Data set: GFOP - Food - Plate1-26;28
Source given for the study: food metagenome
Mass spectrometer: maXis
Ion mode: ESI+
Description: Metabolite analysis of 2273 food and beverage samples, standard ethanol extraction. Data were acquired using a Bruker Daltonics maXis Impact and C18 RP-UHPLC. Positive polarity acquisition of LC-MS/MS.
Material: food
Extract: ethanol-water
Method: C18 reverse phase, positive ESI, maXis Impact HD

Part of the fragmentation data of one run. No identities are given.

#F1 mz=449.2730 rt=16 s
135.0032 14
138.0516 13
160.0347 100
161.0373 5
162.0509 77
163.0552 6
164.0306 24
177.0257 20
177.0616 14
191.0416 36
191.0767 21
192.0260 7
194.0213 44
200.0412 20
214.0058 43
217.0545 6
220.0653 17
221.0184 12
226.0456 8
247.0619 11
261.0792 6
271.9639 17
280.0945 11
297.0905 9
331.0724 9
333.0817 5
385.2234 10
449.2719 24

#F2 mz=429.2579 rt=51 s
70.0664 4
72.0815 4
84.0824 8
120.0644 4
129.1022 100
130.1049 8
157.0965 4
183.1494 4
226.1554 20
228.1701 9
231.0961 6
240.1345 6
256.1636 5
291.6833 4
325.2234 14
351.2134 17
351.7148 6
357.2106 5
377.2024 13

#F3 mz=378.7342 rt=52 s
72.0822 5
84.0818 9
129.1022 100
130.1053 6
226.1550 16
228.1694 6
256.1653 5
259.1282 4
276.1549 17
300.6889 8
325.2227 11
375.2228 5

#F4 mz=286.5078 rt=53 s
70.0664 15
72.0827 16
84.0815 39
110.0712 22
112.0830 4
120.0669 6
129.1023 100
130.1051 8
138.1272 5
176.1171 5
183.1501 7
231.1227 9
238.1666 5

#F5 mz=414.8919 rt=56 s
70.0676 10
93.0440 6
110.0720 100
111.0719 8
129.0996 7
138.0619 6
155.0886 8
183.0726 7
183.1512 9
186.0893 6
188.0610 6
211.1457 7
228.1711 6
231.1249 15
235.1212 18
245.1137 11
266.1252 12
267.1272 5
302.1994 6
330.1930 13
365.2238 6
391.2148 6

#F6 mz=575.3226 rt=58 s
129.1026 5
147.1128 15
157.0965 12
205.1003 39
206.1035 5
226.1550 10
233.0953 42
234.0976 5
244.1653 100
245.1674 14
332.1635 4
343.2340 7
575.3223 37

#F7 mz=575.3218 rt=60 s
129.1018 5
147.1117 14
157.0976 11
205.1011 38
206.1032 5
226.1542 9
233.0957 41
234.0971 6
244.1655 100
245.1663 13
343.2360 10
575.3214 33

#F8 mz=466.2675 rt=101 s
70.0664 8
84.0819 23
104.0542 13
129.1022 100
130.0875 10
130.1045 6
147.1128 24
157.0965 7
195.0759 6
203.1069 6
205.1003 12
213.0858 22
213.1242 5
226.1547 11
228.1706 5
231.0983 15
233.0957 7
240.1324 7
244.1648 85
245.1667 12
258.1429 6
286.1399 6
344.1271 18
357.2119 6
362.1380 11
414.2375 5
416.7332 13
417.2407 5

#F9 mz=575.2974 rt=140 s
86.0968 22
120.0823 9
197.1278 7
200.1389 15
211.1090 14
215.1377 19
216.0969 23
217.1305 19
226.0788 7
226.1174 8
228.1329 90
229.1385 9
243.1315 9
244.0912 53
245.0917 10
245.1279 16
312.1532 12
329.1820 13
330.1649 7
331.1613 22
340.1489 20
348.1726 7
357.1753 100
358.1790 22
425.2362 16
428.2129 32
442.2698 7
470.2648 7

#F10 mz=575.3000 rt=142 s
86.0966 22
183.1121 12
197.1277 5
200.1396 16
211.1080 15
215.1373 21
216.0966 16
217.1316 10
219.1340 5
226.0834 5
226.1175 5
228.1331 71
229.1372 9
243.1326 10
244.0911 48
245.0924 8
245.1270 7
312.1517 13
329.1836 6
331.1640 8
339.1663 6
340.1498 17
357.1757 100
358.1794 22
425.2356 14
428.2148 14
442.2708 5
470.2610 10

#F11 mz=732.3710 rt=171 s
171.1476 51
173.1269 23
187.0695 21
199.1423 53
201.1216 37
247.1265 24
256.1633 33
270.1055 38
286.1375 22
288.1164 59
341.1793 15
348.1735 22
357.2105 19
359.1894 12
369.1736 60
385.2044 39
387.1843 51
458.2581 18
468.2413 50
469.2451 13
486.2512 62
487.2549 16
516.2260 13
534.2360 15
567.3092 25
585.3185 34
714.3606 12
732.3704 100

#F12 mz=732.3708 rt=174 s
171.1478 64
173.1268 27
187.0685 24
199.1426 63
201.1216 40
247.1266 29
256.1633 44
270.1054 48
286.1377 27
288.1158 70
341.1789 19
348.1738 28
357.2107 23
359.1888 14
369.1735 70
370.1759 12
385.2043 41
387.1836 59
458.2570 21
468.2402 63
486.2521 75
487.2551 20
534.2364 18
557.3234 16
567.3068 31
585.3168 33
586.3233 13
732.3705 100

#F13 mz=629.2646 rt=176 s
104.0528 3
116.0700 6
129.1001 2
209.0898 2
226.1122 2
240.1478 4
251.1092 2
268.1384 6
286.1418 3
311.1804 5
312.1825 2
341.1424 2
366.1376 16
367.1284 2
383.1636 11
421.1790 4
486.2100 2
514.2072 5
532.2186 7
629.2658 100

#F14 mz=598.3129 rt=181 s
70.0660 6
159.0750 4
183.1472 46
184.1506 6
213.0845 7
230.1108 100
231.1138 12
240.1684 6
256.1261 37
257.1291 5
341.2144 42
342.2175 8
369.2092 15
598.3126 14

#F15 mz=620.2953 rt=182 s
183.1473 2
230.1108 5
244.1262 5
341.2153 2
363.1944 2
393.9661 2
455.9837 2
462.2298 3
475.9906 2
477.2117 2
477.9850 3
487.2583 4
505.2685 2
506.2542 10
507.2535 3
531.2837 14
532.2862 5
539.9998 9
548.2438 4
558.0117 3
559.2448 3
576.2701 5
577.2750 2
592.2325 2
603.2686 26
604.2697 10
605.2706 2
620.2944 100

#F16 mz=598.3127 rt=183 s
70.0659 9
155.0798 4
159.0746 4
183.1472 49
184.1502 6
213.0844 8
230.1107 100
231.1135 12
240.1676 7
256.1259 38
257.1287 5
341.2144 40
342.2171 8
369.2091 14
598.3127 13

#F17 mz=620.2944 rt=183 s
183.1457 2
230.1108 5
256.1241 2
341.2151 2
363.1969 3
393.9652 2
455.9835 1
462.2276 3
475.9888 2
477.2074 3
477.9841 4
487.2570 4
505.2690 2
506.2531 10
507.2550 2
531.2852 14
532.2879 6
540.0004 10
548.2449 4
558.0086 3
559.2415 4
576.2698 5
577.2696 2
592.2292 1
598.3116 2
603.2688 28
604.2703 8
620.2941 100

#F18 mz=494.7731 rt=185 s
84.0805 6
129.1008 100
130.1045 7
150.0573 9
157.0953 7
226.1533 19
228.1694 8
240.1327 5
251.1023 7
258.1430 4
286.1370 5
325.2198 10
342.2057 6
357.2065 5
416.7294 30
417.2295 14
417.7295 5

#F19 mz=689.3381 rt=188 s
86.0970 8
155.1164 14
183.1107 11
200.1370 100
201.1392 11
216.0954 18
219.1308 11
226.0784 8
228.1308 75
229.1320 10
244.0896 85
245.0929 10
325.1475 14
339.1602 9
340.1494 9
342.1732 43
357.1733 52
358.1737 10
367.1565 15
385.1669 15
443.2187 12
454.1873 14
462.2133 13
471.2142 83
472.2142 22
584.2975 19
585.2980 13
689.3376 10

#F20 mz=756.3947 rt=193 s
110.0702 9
226.1153 3
235.1163 5
244.1261 7
251.1467 5
263.1355 15
339.1984 13
340.1999 3
351.2463 3
357.2095 6
364.1699 3
381.1825 4
382.1836 11
383.1886 3
400.1938 20
401.1959 5
407.2355 6
466.2718 30
467.2747 8
494.2661 63
495.2687 16
496.2720 3
513.2742 3
756.3942 100

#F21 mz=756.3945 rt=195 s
110.0696 13
129.0978 4
235.1191 5
244.1255 9
251.1489 7
263.1346 19
314.1671 5
339.1982 15
351.2450 4
357.2086 6
364.1727 4
379.2422 3
382.1817 15
383.1871 3
400.1919 19
401.1900 6
407.2323 6
466.2730 33
467.2746 8
494.2652 72
495.2697 18
496.2718 3
756.3932 100

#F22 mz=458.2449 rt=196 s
70.0658 5
112.0861 10
127.0862 5
129.1021 7
155.0772 6
157.1052 8
169.1070 15
187.1066 5
197.0996 16
202.1062 5
214.1294 6
217.1317 5
226.1557 7
244.1568 4
274.1519 4
310.1984 4
311.1797 4
411.2032 6
413.2195 17
430.2496 100
431.2513 19
458.2460 23

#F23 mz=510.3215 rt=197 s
116.0689 9
171.1468 23
197.1255 4
199.1412 26
213.1203 100
214.1234 13

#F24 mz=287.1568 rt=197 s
70.0656 42
98.0588 6
110.0687 5
111.0894 6
112.0852 28
113.0701 16
116.0690 43
120.0792 18
127.0851 31
140.0794 6
152.0808 8
154.0952 8
155.0804 22
157.1056 8
169.1061 40
170.0582 5
170.1069 6
186.1322 78
187.1364 8
197.1013 19
214.1271 100
215.1294 13
217.1288 8

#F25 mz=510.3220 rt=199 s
116.0693 10
171.1469 24
197.1257 5
199.1413 26
213.1203 100
214.1234 13

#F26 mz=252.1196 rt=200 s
91.0542 9
110.0703 10
119.0479 20
120.0790 7
123.0426 26
129.1004 6
136.0739 100
137.0773 7
147.0417 12
165.0520 27
182.0784 6

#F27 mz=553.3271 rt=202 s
147.0741 17
183.1459 13
211.1412 26
227.0990 5
244.1255 100
245.1282 14
310.2076 4
343.1934 4
553.3264 16

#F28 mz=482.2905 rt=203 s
70.0659 10
116.0688 20
155.0787 4
169.1310 100
170.1341 12
173.0893 58
174.0922 6
183.1464 17
185.1621 5
197.1254 89
198.1286 12
256.1252 8
286.1717 17
310.2082 14
341.2126 6
367.2283 9
482.2899 15

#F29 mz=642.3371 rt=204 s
70.0655 5
101.0704 5
183.1467 49
184.1500 8
187.1047 17
200.1001 46
201.0851 33
211.1403 37
212.1481 10
213.1196 10
215.1001 16
218.1106 62
219.1115 8
228.1651 6
242.1447 10
311.2042 7
312.1535 23
331.1926 12
339.1981 49
340.1981 8
341.1801 5
411.2181 12
414.1148 4
425.2389 5
428.2441 100
429.2455 24
441.1570 6
640.2531 10

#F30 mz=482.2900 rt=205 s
70.0657 7
86.0961 4
116.0690 21
169.1310 100
170.1340 12
173.0894 56
174.0925 5
185.1622 5
197.1253 82
198.1286 10
286.1715 15
310.2078 13
367.2282 8
482.2897 13

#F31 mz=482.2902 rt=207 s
70.0656 8
116.0689 23
169.1309 100
170.1340 11
173.0894 57
174.0925 5
185.1617 5
197.1254 76
198.1286 9
286.1714 14
310.2077 14
367.2287 8
482.2898 13

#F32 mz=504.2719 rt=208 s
169.1301 1
195.0737 1
213.1207 2
304.1947 3
305.1993 1
308.1540 2
361.2151 1
389.2124 1
407.2206 20
408.2214 5
460.2837 2
476.2756 1
486.2620 1
504.2710 100

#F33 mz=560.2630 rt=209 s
70.0655 5
120.0793 21
141.1001 22
169.0944 37
217.1288 8
239.1463 5
245.1095 100
246.1140 12
279.1661 5
298.1501 5
316.1605 9
392.1753 10
489.2278 4
529.3152 20
530.3173 10
557.3087 11
558.3130 6
560.2605 12

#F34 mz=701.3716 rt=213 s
86.0951 19
185.1617 77
213.1558 78
216.0939 26
226.0780 19
228.1311 35
229.1149 20
244.0891 100
245.0885 13
246.1404 30
327.1981 65
328.1980 13
357.1734 23
358.1298 27
359.1150 54
360.1129 14
375.1825 16
385.1627 20
428.2427 21
455.1693 16
456.2384 39
471.2138 14
472.1983 40
489.2232 23
570.2786 17
571.2667 23
684.3443 19
701.3726 48

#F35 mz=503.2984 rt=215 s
70.0653 7
129.0996 15
130.0473 12
147.0736 45
169.1304 5
180.1095 5
181.0936 7
208.1039 13
209.0884 7
226.1501 5
227.0982 13
244.1242 100
245.1277 14
309.2043 8
323.2020 4
336.1963 9
337.1828 6
408.2531 12
418.2364 4
434.2324 5
435.2638 8
436.2486 15
437.2506 4
453.2724 4

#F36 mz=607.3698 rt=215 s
116.0688 4
169.1303 25
197.1247 66
198.1280 8
213.1192 100
214.1222 12
296.1913 93
297.1942 16
312.1858 6
367.2635 14
393.2425 4
395.2580 39
396.2608 9
492.3089 5
607.3697 10

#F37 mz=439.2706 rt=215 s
70.0653 36
110.0693 28
111.0710 10
115.0838 11
120.0782 46
129.0991 50
130.0461 15
147.0744 81
148.0549 8
169.1305 27
183.1465 13
197.1261 15
197.1631 9
226.1497 50
227.0957 17
244.1236 100
245.1281 17
254.1447 13
256.1571 14
307.1999 9
310.2035 9
323.2028 9
325.2184 26
344.1732 9
353.2118 19
369.2383 8
389.2135 12
422.2694 12

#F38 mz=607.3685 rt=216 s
116.0682 5
169.1298 30
197.1242 73
198.1274 9
213.1186 100
214.1216 11
296.1904 95
297.1935 17
312.1852 5
367.2625 14
393.2409 4
395.2568 36
396.2599 8
492.3076 4
607.3681 8

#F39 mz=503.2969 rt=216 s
70.0653 8
129.0995 18
130.0472 13
147.0729 50
169.1299 4
180.1091 6
181.0935 7
208.1029 16
209.0871 7
226.1491 6
227.0975 12
244.1236 100
245.1269 14
309.2044 7
336.1951 10
337.1823 6
408.2521 12
418.2362 5
434.2306 5
435.2599 7
436.2481 15
453.2736 4

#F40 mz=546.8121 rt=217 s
70.0651 6
105.0638 7
129.0995 9
130.0471 8
147.0731 34
216.0929 15
226.1499 33
227.0975 10
227.1529 4
244.1238 100
245.1259 12
325.2164 12
353.2117 5
369.2415 4
422.2673 5
438.2981 10
521.3331 4
535.3489 5
540.3026 10

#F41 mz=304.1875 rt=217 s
70.0652 20
116.0689 8
169.1300 100
170.1334 9
197.1241 72
198.1275 7
213.1181 6
296.1904 17

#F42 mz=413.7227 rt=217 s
70.0651 35
112.0846 15
116.0683 100
120.0782 8
127.0839 63
132.0778 21
155.0779 78
169.1055 11
169.1294 15
197.0994 11
217.1284 11
226.1497 9
229.1283 21
239.1449 21
240.1521 26
254.1459 15
257.1230 8
313.6848 10
336.1957 8
342.1955 24
342.6969 10
353.2219 8
368.1968 11
382.2476 36
383.2505 8
393.2156 13
410.2418 44
411.2453 11

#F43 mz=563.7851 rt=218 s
84.0436 8
86.0952 12
101.0691 10
102.0533 8
110.0690 21
129.0990 22
197.1239 25
215.1339 67
216.1372 8
225.1178 9
235.1138 9
244.0877 9
244.1238 12
251.1444 8
263.1328 100
264.1356 17
353.1739 8
354.1711 9
372.1803 7
382.1790 12
400.1891 17
434.2139 8
466.2665 9
467.2527 8
494.2609 12
554.7800 15
555.2811 13
563.7842 27

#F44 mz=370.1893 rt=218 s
70.0652 25
84.0432 7
86.0950 14
103.0523 8
110.0691 20
120.0781 100
121.0818 7
127.0829 17
129.0999 9
133.0564 11
155.0782 21
176.1033 12
183.1453 33
188.1399 5
197.1233 8
213.0820 16
217.1273 6
221.1276 6
226.1130 7
230.1096 30
231.1088 28
240.1639 7
263.1322 10
288.1272 16
289.1850 4

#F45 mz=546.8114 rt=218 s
70.0654 8
105.0641 5
129.0995 8
130.0451 6
147.0735 36
197.1253 4
216.0934 13
226.1492 31
227.0954 8
227.1531 4
244.1233 100
245.1267 15
325.2159 12
353.2116 6
369.2418 4
438.2962 10
535.3483 7
540.3027 12
541.3059 4

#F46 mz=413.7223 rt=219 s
70.0650 38
112.0845 15
116.0682 100
120.0778 8
127.0836 64
132.0776 22
155.0779 77
169.1053 11
169.1293 14
177.1140 9
197.0993 12
197.1236 7
217.1275 10
226.1493 9
229.1282 20
239.1446 22
240.1519 25
254.1457 13
257.1219 8
313.6849 9
336.1956 9
342.1949 24
342.6959 12
368.1973 10
382.2471 32
393.2151 12
410.2414 42
411.2449 10

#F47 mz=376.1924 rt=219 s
70.0648 21
84.0433 44
84.0795 17
86.0951 42
101.0691 10
102.0532 10
110.0690 100
120.0781 33
129.0992 74
166.0575 18
176.1140 28
181.0569 12
197.1235 46
198.0823 7
209.0870 9
215.1333 12
223.1498 9
226.0771 10
226.1133 22
234.1183 9
235.1140 13
244.1236 13
251.1441 12
263.1326 61
264.1364 10
337.1424 8
354.1689 8
364.1688 8

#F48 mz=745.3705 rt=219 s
120.0782 9
155.0780 14
183.1449 18
213.0818 4
230.1079 100
231.1102 14
240.0922 5
240.1652 21
256.1230 6
268.1594 10
288.1275 8
306.1379 6
317.1783 5
341.2102 15
369.2050 13
403.1882 10
440.2396 5
470.2663 6
471.2512 5
488.2757 44
489.2784 12
497.2606 11
498.2600 15
499.2620 4
516.2695 44
517.2726 14
745.3701 48

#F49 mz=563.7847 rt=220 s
84.0434 10
86.0952 15
101.0694 13
102.0528 11
110.0689 25
129.0992 37
197.1237 26
215.1338 74
216.1368 8
225.1177 11
226.1139 8
235.1130 11
244.0869 9
244.1243 15
251.1433 8
263.1323 100
264.1346 16
354.1694 10
382.1774 13
400.1874 15
408.2516 8
466.2653 10
467.2528 8
485.2614 9
494.2604 12
554.7797 14
555.2804 11
563.7849 22

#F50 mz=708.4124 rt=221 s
169.1297 7
171.1087 6
197.1237 16
199.1029 13
213.1181 75
214.1214 9
280.1587 6
296.1897 18
298.1688 60
299.1721 10
312.1840 9
369.2412 18
379.2253 6
395.2561 10
397.2353 97
398.2384 23
468.3074 18
469.3096 5
478.2916 12
496.3014 100
497.3044 29
498.3069 4
708.4122 23

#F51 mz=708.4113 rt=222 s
169.1293 7
171.1087 6
197.1234 17
199.1026 14
213.1179 77
214.1209 9
280.1583 7
296.1894 19
298.1686 64
299.1716 11
312.1834 8
369.2405 19
379.2247 7
395.2556 10
397.2347 100
398.2381 23
468.3061 17
469.3090 5
478.2908 12
496.3008 91
497.3040 27
498.3054 4
708.4105 19
